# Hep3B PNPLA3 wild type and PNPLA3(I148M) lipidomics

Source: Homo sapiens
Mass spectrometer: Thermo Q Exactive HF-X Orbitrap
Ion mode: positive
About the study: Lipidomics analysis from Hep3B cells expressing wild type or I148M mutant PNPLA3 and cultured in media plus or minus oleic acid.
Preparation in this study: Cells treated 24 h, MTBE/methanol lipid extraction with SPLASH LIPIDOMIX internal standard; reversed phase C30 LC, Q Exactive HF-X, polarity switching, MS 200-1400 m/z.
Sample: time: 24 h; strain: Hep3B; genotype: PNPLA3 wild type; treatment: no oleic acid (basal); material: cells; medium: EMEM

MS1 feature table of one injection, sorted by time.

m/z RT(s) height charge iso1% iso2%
556.4416 1260 1.0e6 - - -
1051.9148 1260 9.6e5 - - -
644.4940 1260 7.5e5 - - -
1659.5368 1261 7.0e6 1 112 56
933.7878 1261 1.7e6 - - -
704.6298 1261 1.4e6 - - -
760.5828 1261 1.3e6 - - -
707.6042 1261 1.1e6 - - -
246.1007 1261 7.8e5 - - -
952.8323 1262 6.8e6 1 58 -
859.7142 1262 4.5e6 1 68 -
537.4871 1262 3.1e6 1 39 -
630.6180 1262 1.8e6 1 44 -
914.8858 1262 1.6e6 1 90 -
1008.8850 1262 5.9e6 1 39 32
985.8190 1262 4.7e6 1 73 -
968.8647 1262 4.6e6 1 71 -
1032.8948 1262 3.3e6 1 97 52
724.6038 1262 2.3e6 1 28 -
907.7716 1262 2.1e6 - - -
1036.8899 1262 1.9e6 - - -
1001.7931 1262 1.4e6 1 74 -
874.7867 1262 9.4e5 - - -
615.4861 1262 6.1e5 - - -
742.6489 1263 4.6e6 1 44 -
716.6329 1263 3.5e6 - - -
271.1513 1263 9.1e5 - - -
234.0969 1263 8.2e5 - - -
959.8027 1264 4.2e6 1 60 -
995.8803 1264 1.4e6 - - -
975.7771 1264 1.2e6 - - -
1753.6076 1264 1.2e6 - - -
730.6607 1264 1.0e6 - - -
1027.9109 1264 9.1e5 - - -
211.1325 1264 6.5e5 - - -
951.7763 1265 6.4e6 1 62 -
973.8998 1265 2.3e6 - - -
419.3150 1265 2.2e6 - - -
939.2079 1265 2.2e6 - - -
1804.6263 1265 1.2e6 - - -
